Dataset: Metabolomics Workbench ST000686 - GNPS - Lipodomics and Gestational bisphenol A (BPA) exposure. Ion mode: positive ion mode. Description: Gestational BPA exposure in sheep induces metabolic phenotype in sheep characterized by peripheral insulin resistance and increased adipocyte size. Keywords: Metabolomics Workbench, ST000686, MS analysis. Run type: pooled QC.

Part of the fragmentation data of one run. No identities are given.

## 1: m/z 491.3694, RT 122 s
mz:117.0097 int:8
mz:147.0192 int:44
mz:148.0232 int:13
mz:183.0392 int:15
mz:211.1301 int:157
mz:223.0494 int:22
mz:229.0013 int:56
mz:271.1448 int:12
mz:273.2380 int:24
mz:279.1155 int:12
mz:303.2307 int:106
mz:321.0326 int:19
mz:322.0334 int:52
mz:323.0339 int:19
mz:329.2523 int:26
mz:377.0904 int:21
mz:377.1027 int:21
mz:378.0944 int:58
mz:379.0979 int:93
mz:379.1719 int:41
mz:389.3444 int:21
mz:403.3550 int:92
mz:403.3678 int:22
mz:413.3413 int:29
mz:431.2542 int:22
mz:431.3524 int:120
mz:433.1482 int:15
mz:435.1651 int:217
mz:435.2420 int:15
mz:445.4108 int:11
mz:448.2563 int:23
mz:449.3655 int:8
mz:456.3407 int:31
mz:473.4109 int:31
mz:489.7852 int:32
mz:491.3736 int:999

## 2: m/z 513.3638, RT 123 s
mz:86.0978 int:11
mz:104.1082 int:42
mz:105.1103 int:22
mz:106.1137 int:10
mz:119.0951 int:5
mz:124.9987 int:30
mz:126.0050 int:8
mz:133.0864 int:5
mz:184.0731 int:234
mz:185.0768 int:89
mz:186.0775 int:95
mz:187.0819 int:26
mz:233.1069 int:14
mz:258.1122 int:8
mz:260.1137 int:8
mz:327.2895 int:8
mz:328.2884 int:10
mz:330.2928 int:9
mz:457.1503 int:132
mz:460.3850 int:8
mz:493.3429 int:10
mz:495.3546 int:97
mz:496.4103 int:13
mz:513.3656 int:999

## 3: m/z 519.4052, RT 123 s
mz:104.1084 int:136
mz:105.1084 int:41
mz:146.9810 int:102
mz:303.2289 int:29
mz:314.2819 int:151
mz:371.3380 int:32
mz:377.2652 int:65
mz:441.3849 int:35
mz:442.3282 int:35
mz:459.1988 int:27
mz:459.2517 int:278
mz:460.2534 int:999
mz:501.3950 int:127
mz:519.4035 int:719

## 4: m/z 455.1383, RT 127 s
mz:89.0592 int:12
mz:133.0853 int:22
mz:177.1113 int:31
mz:270.2047 int:21
mz:340.2095 int:23
mz:340.2303 int:39
mz:348.7170 int:31
mz:433.1589 int:17
mz:455.1367 int:999

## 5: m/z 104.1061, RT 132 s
mz:58.0674 int:176
mz:59.0746 int:27
mz:60.0829 int:352
mz:62.0505 int:12
mz:104.1068 int:999

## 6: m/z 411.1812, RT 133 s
mz:127.0389 int:22
mz:133.0649 int:999
mz:135.0802 int:42
mz:213.0880 int:42
mz:215.1141 int:43
mz:243.1008 int:30
mz:261.1152 int:31
mz:277.1059 int:48
mz:296.1841 int:33
mz:327.0811 int:35
mz:328.1929 int:23
mz:379.2613 int:25
mz:393.2702 int:26
mz:393.3377 int:81
mz:411.1822 int:765

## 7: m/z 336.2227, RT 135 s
mz:294.2450 int:30
mz:295.1942 int:999
mz:313.2061 int:556
mz:331.2137 int:122
mz:336.2243 int:67

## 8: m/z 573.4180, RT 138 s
mz:217.0531 int:12
mz:261.0458 int:24
mz:273.2194 int:6
mz:279.2323 int:9
mz:303.1602 int:6
mz:425.3414 int:7
mz:429.1805 int:14
mz:453.1840 int:143
mz:453.2059 int:31
mz:459.3562 int:11
mz:471.1918 int:75
mz:473.3713 int:15
mz:509.4328 int:12
mz:513.1395 int:16
mz:513.2418 int:28
mz:513.3254 int:53
mz:513.3492 int:8
mz:514.3048 int:6
mz:519.4247 int:8
mz:532.1686 int:8
mz:537.4348 int:44
mz:543.3484 int:8
mz:555.3508 int:12
mz:555.4406 int:99
mz:573.4175 int:999

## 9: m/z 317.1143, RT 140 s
mz:57.0737 int:213
mz:88.0753 int:38
mz:98.9736 int:160
mz:106.0882 int:166
mz:173.1306 int:106
mz:196.9538 int:57
mz:250.2238 int:127
mz:256.9646 int:646
mz:257.0340 int:258
mz:257.2241 int:258
mz:274.9799 int:200
mz:299.2595 int:209
mz:299.3120 int:557
mz:300.2686 int:209
mz:317.1151 int:999

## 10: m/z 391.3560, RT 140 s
mz:59.0626 int:17
mz:67.0552 int:18
mz:69.0723 int:16
mz:71.0869 int:17
mz:81.0690 int:21
mz:109.0997 int:25
mz:113.1309 int:18
mz:121.0292 int:31
mz:135.1163 int:36
mz:149.0229 int:731
mz:151.1451 int:19
mz:167.0342 int:163
mz:177.1255 int:17
mz:177.1762 int:17
mz:235.1491 int:56
mz:237.1616 int:40
mz:249.2558 int:20
mz:251.1975 int:25
mz:261.1503 int:20
mz:265.2149 int:36
mz:279.1555 int:44
mz:279.2263 int:26
mz:299.1180 int:16
mz:305.0651 int:22
mz:331.0422 int:60
mz:331.1478 int:173
mz:391.3575 int:999

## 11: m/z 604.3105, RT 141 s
mz:74.0967 int:31
mz:104.1071 int:33
mz:146.9808 int:48
mz:322.2136 int:21
mz:341.3042 int:65
mz:487.2806 int:542
mz:546.3541 int:999
mz:604.3116 int:981

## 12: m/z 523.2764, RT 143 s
mz:59.0636 int:235
mz:86.1018 int:65
mz:104.1060 int:46
mz:104.1115 int:30
mz:133.0857 int:63
mz:184.0730 int:791
mz:185.0756 int:274
mz:235.1519 int:30
mz:279.2335 int:33
mz:327.2014 int:36
mz:327.2132 int:54
mz:403.2135 int:999
mz:421.2260 int:153
mz:459.4081 int:202
mz:463.2229 int:165
mz:463.3115 int:53
mz:469.4061 int:161
mz:481.2275 int:44
mz:487.4142 int:86
mz:505.3466 int:234
mz:505.4253 int:706
mz:506.3642 int:201
mz:521.6947 int:91
mz:523.2746 int:743

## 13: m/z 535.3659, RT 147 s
mz:86.0981 int:117
mz:104.1078 int:916
mz:105.1095 int:65
mz:163.0147 int:60
mz:184.0726 int:320
mz:195.0544 int:42
mz:221.0072 int:271
mz:240.0991 int:169
mz:267.2576 int:26
mz:304.0190 int:27
mz:311.2893 int:28
mz:330.0345 int:86
mz:341.3063 int:232
mz:356.2006 int:208
mz:363.1761 int:60
mz:365.2096 int:361
mz:370.3602 int:91
mz:413.2333 int:32
mz:419.2343 int:306
mz:431.2459 int:163
mz:440.1290 int:99
mz:447.2884 int:266
mz:449.2499 int:100
mz:475.2972 int:537
mz:487.2767 int:427
mz:490.3120 int:313
mz:491.3359 int:105
mz:505.8184 int:53
mz:506.3655 int:999
mz:507.3564 int:35
mz:508.3232 int:248
mz:517.4660 int:143
mz:524.3717 int:535
mz:526.3521 int:317
mz:526.8528 int:54
mz:533.6199 int:145

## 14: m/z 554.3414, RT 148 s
mz:86.1018 int:17
mz:88.1147 int:10
mz:104.1077 int:177
mz:118.9196 int:6
mz:162.9543 int:7
mz:184.0793 int:21
mz:203.0062 int:72
mz:206.0531 int:11
mz:242.0475 int:6
mz:262.0809 int:58
mz:384.1816 int:8
mz:412.2005 int:21
mz:447.2216 int:22
mz:487.2890 int:26
mz:498.3444 int:58
mz:503.2345 int:17
mz:506.2948 int:81
mz:506.3676 int:9
mz:524.7906 int:6
mz:537.1927 int:77
mz:537.4346 int:30
mz:546.3439 int:39
mz:547.3724 int:18
mz:552.5488 int:18
mz:554.3348 int:999

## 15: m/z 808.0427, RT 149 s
mz:104.1083 int:24
mz:487.2787 int:187
mz:488.2842 int:46
mz:544.5927 int:30
mz:546.3526 int:999
mz:547.3566 int:115
mz:808.0328 int:179

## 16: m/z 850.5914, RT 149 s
mz:465.2339 int:162
mz:487.2795 int:136
mz:546.3521 int:622
mz:568.3320 int:47
mz:747.4844 int:13
mz:850.5899 int:999

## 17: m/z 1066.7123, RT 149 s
mz:104.1083 int:9
mz:184.0740 int:10
mz:506.3572 int:18
mz:524.3713 int:108
mz:538.3848 int:15
mz:543.3391 int:11
mz:546.3527 int:10
mz:627.4709 int:5
mz:805.0243 int:32
mz:805.5270 int:14
mz:982.5844 int:24
mz:1047.7371 int:113
mz:1063.2861 int:6
mz:1063.7954 int:13
mz:1066.7086 int:999

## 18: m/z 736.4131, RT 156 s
mz:83.0870 int:8
mz:100.1124 int:126
mz:637.3105 int:14
mz:656.2828 int:10
mz:659.2919 int:33
mz:665.2842 int:9
mz:734.0450 int:8
mz:736.4150 int:999

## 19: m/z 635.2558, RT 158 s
mz:133.0834 int:190
mz:184.0729 int:280
mz:337.2026 int:681
mz:337.2323 int:227
mz:339.2518 int:76
mz:355.2188 int:999
mz:361.1611 int:157
mz:373.2294 int:518
mz:553.2573 int:997
mz:579.2383 int:397
mz:581.2437 int:398
mz:617.4683 int:256
mz:617.4932 int:666

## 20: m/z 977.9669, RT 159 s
mz:659.2885 int:999
mz:659.7894 int:70
mz:660.2920 int:587
mz:661.2952 int:52

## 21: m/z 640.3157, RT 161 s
mz:337.0255 int:10
mz:338.0278 int:15
mz:339.0310 int:25
mz:340.0334 int:9
mz:394.0911 int:14
mz:395.0942 int:26
mz:396.0966 int:15
mz:471.1261 int:15
mz:472.1278 int:14
mz:526.1877 int:13
mz:527.1891 int:60
mz:528.1921 int:106
mz:582.2493 int:12
mz:583.2523 int:127
mz:584.2558 int:422
mz:640.3187 int:999

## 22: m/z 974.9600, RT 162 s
mz:581.2451 int:146
mz:582.2495 int:22
mz:637.3085 int:999
mz:638.3116 int:153
mz:654.3354 int:162
mz:655.3392 int:31
mz:659.2905 int:744
mz:660.2941 int:111
mz:966.4510 int:33
mz:966.9559 int:22
mz:974.9641 int:677

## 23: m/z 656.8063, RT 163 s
mz:337.0254 int:64
mz:393.0879 int:64
mz:469.1199 int:48
mz:525.1823 int:155
mz:526.1856 int:29
mz:527.1885 int:55
mz:528.1880 int:44
mz:581.2453 int:464
mz:582.2482 int:104
mz:583.2501 int:200
mz:584.2538 int:255
mz:637.3074 int:999
mz:638.3107 int:201
mz:639.3134 int:401
mz:640.3168 int:882
mz:648.2969 int:27
mz:654.3355 int:131
mz:656.8120 int:205

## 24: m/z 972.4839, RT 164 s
mz:581.2440 int:136
mz:637.3073 int:999
mz:638.3111 int:170
mz:654.3333 int:223
mz:655.3382 int:40
mz:972.4853 int:142

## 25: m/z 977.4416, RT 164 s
mz:659.2902 int:999
mz:659.7900 int:24
mz:660.2938 int:161
mz:977.4412 int:774

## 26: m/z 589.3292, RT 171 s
mz:59.0623 int:354
mz:589.3313 int:999

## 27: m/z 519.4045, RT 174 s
mz:104.1080 int:13
mz:159.0632 int:7
mz:237.1426 int:6
mz:239.1618 int:185
mz:247.2410 int:6
mz:303.2297 int:46
mz:310.2808 int:5
mz:314.2766 int:8
mz:326.9794 int:5
mz:341.0187 int:8
mz:382.3015 int:7
mz:415.0350 int:8
mz:417.2964 int:6
mz:427.3488 int:6
mz:451.1730 int:13
mz:459.2615 int:14
mz:460.2503 int:50
mz:487.3757 int:8
mz:501.3893 int:5
mz:501.4737 int:13
mz:503.1115 int:7
mz:511.3710 int:5
mz:519.4041 int:999

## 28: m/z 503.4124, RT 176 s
mz:88.1135 int:48
mz:281.0509 int:9
mz:303.1427 int:19
mz:503.4117 int:999

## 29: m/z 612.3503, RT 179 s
mz:57.0746 int:16
mz:74.0977 int:199
mz:88.1124 int:27
mz:151.0741 int:292
mz:152.0778 int:54
mz:165.1618 int:28
mz:171.1007 int:19
mz:175.0727 int:29
mz:175.1544 int:19
mz:194.0659 int:61
mz:219.2121 int:22
mz:245.2245 int:34
mz:261.2178 int:24
mz:279.2294 int:200
mz:281.2442 int:67
mz:297.2423 int:138
mz:299.2561 int:38
mz:315.2513 int:90
mz:391.3549 int:29
mz:417.3757 int:86
mz:417.3947 int:15
mz:418.3765 int:67
mz:419.3813 int:214
mz:487.0577 int:32
mz:505.0795 int:49
mz:510.1544 int:49
mz:527.2668 int:17
mz:531.4803 int:97
mz:541.4581 int:17
mz:559.3837 int:136
mz:559.4723 int:138
mz:577.4868 int:266
mz:595.4934 int:521
mz:612.3475 int:999

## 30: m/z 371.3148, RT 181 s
mz:59.0622 int:55
mz:73.0486 int:142
mz:88.1128 int:69
mz:101.0612 int:48
mz:111.0439 int:74
mz:129.0547 int:209
mz:147.0656 int:62
mz:149.0461 int:40
mz:241.1748 int:28
mz:250.9668 int:133
mz:259.1873 int:43
mz:266.9985 int:544
mz:268.9817 int:144
mz:281.0521 int:243
mz:285.0114 int:283
mz:299.0649 int:21
mz:310.3128 int:21
mz:329.2710 int:33
mz:355.0700 int:999
mz:356.0688 int:62
mz:356.0773 int:23
mz:371.3146 int:220

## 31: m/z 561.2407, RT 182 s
mz:88.1117 int:7
mz:95.0843 int:5
mz:145.1004 int:5
mz:185.0976 int:18
mz:209.1586 int:8
mz:265.2185 int:7
mz:293.2462 int:25
mz:307.2644 int:16
mz:321.2787 int:6
mz:323.2168 int:6
mz:356.3263 int:6
mz:391.3556 int:10
mz:403.1542 int:6
mz:405.3745 int:9
mz:419.3815 int:14
mz:421.3348 int:7
mz:427.3571 int:11
mz:449.3630 int:16
mz:463.3812 int:7
mz:497.4652 int:7
mz:501.2950 int:25
mz:502.2978 int:77
mz:525.4606 int:12
mz:543.3638 int:10
mz:543.4788 int:98
mz:559.5884 int:8
mz:561.2399 int:999

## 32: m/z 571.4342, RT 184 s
mz:88.1124 int:12
mz:378.3435 int:41
mz:482.4474 int:37
mz:518.4691 int:19
mz:553.4359 int:30
mz:571.4365 int:999

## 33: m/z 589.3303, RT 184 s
mz:59.0624 int:370
mz:119.0868 int:11
mz:571.4722 int:8
mz:572.3234 int:10
mz:587.4348 int:13
mz:589.3281 int:999

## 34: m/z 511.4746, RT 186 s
mz:59.0600 int:27
mz:104.1081 int:230
mz:105.1085 int:71
mz:137.0935 int:285
mz:184.0733 int:828
mz:184.0801 int:141
mz:185.0733 int:47
mz:185.0906 int:354
mz:283.1785 int:292
mz:325.2132 int:125
mz:493.3441 int:298
mz:494.4141 int:999

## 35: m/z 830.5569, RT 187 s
mz:184.0734 int:115
mz:712.4540 int:6
mz:794.5353 int:33
mz:812.5480 int:115
mz:830.5569 int:999

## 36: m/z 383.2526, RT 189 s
mz:301.1419 int:51
mz:323.2264 int:999
mz:341.2371 int:428
mz:359.2481 int:88
mz:383.2545 int:234

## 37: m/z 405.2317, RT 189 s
mz:67.0537 int:21
mz:69.0699 int:32
mz:81.0745 int:48
mz:95.0848 int:32
mz:109.1016 int:47
mz:123.1156 int:27
mz:131.0837 int:25
mz:137.1311 int:60
mz:163.1429 int:25
mz:173.1324 int:31
mz:279.2324 int:28
mz:307.2523 int:76
mz:321.2762 int:34
mz:323.2267 int:999
mz:327.2906 int:55
mz:341.2367 int:412
mz:345.2168 int:72
mz:345.3048 int:153
mz:349.3065 int:27
mz:359.2476 int:130
mz:383.2813 int:38
mz:405.2294 int:882

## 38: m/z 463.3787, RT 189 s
mz:69.0725 int:6
mz:301.2519 int:6
mz:319.2857 int:6
mz:323.2268 int:6
mz:381.2980 int:42
mz:405.2314 int:42
mz:427.3498 int:22
mz:445.3685 int:30
mz:445.4081 int:76
mz:461.8407 int:31
mz:463.3769 int:999

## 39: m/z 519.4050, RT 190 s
mz:104.1067 int:20
mz:146.9806 int:16
mz:159.0668 int:22
mz:239.1616 int:101
mz:250.1785 int:10
mz:295.2240 int:26
mz:303.2267 int:50
mz:314.2811 int:17
mz:326.2898 int:18
mz:382.3045 int:18
mz:417.3724 int:9
mz:459.1761 int:10
mz:459.2508 int:32
mz:459.3852 int:14
mz:460.2549 int:237
mz:473.4073 int:13
mz:475.3756 int:77
mz:484.3789 int:10
mz:487.3825 int:17
mz:487.3934 int:10
mz:501.3706 int:28
mz:501.4041 int:15
mz:501.4329 int:26
mz:501.4631 int:20
mz:502.2740 int:23
mz:502.3976 int:11
mz:517.5824 int:31
mz:517.7415 int:23
mz:517.7863 int:10
mz:519.4047 int:999

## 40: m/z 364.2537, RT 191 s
mz:57.0717 int:38
mz:58.0720 int:30
mz:71.0859 int:30
mz:72.0909 int:25
mz:81.0705 int:21
mz:96.0950 int:24
mz:123.1212 int:27
mz:150.0246 int:28
mz:253.2552 int:36
mz:254.2543 int:57
mz:255.2592 int:164
mz:272.2697 int:30
mz:273.2704 int:63
mz:323.2266 int:999
mz:327.2916 int:49
mz:328.2952 int:56
mz:329.2963 int:855
mz:341.2379 int:639
mz:347.3067 int:582
mz:359.2523 int:74
mz:364.2545 int:40
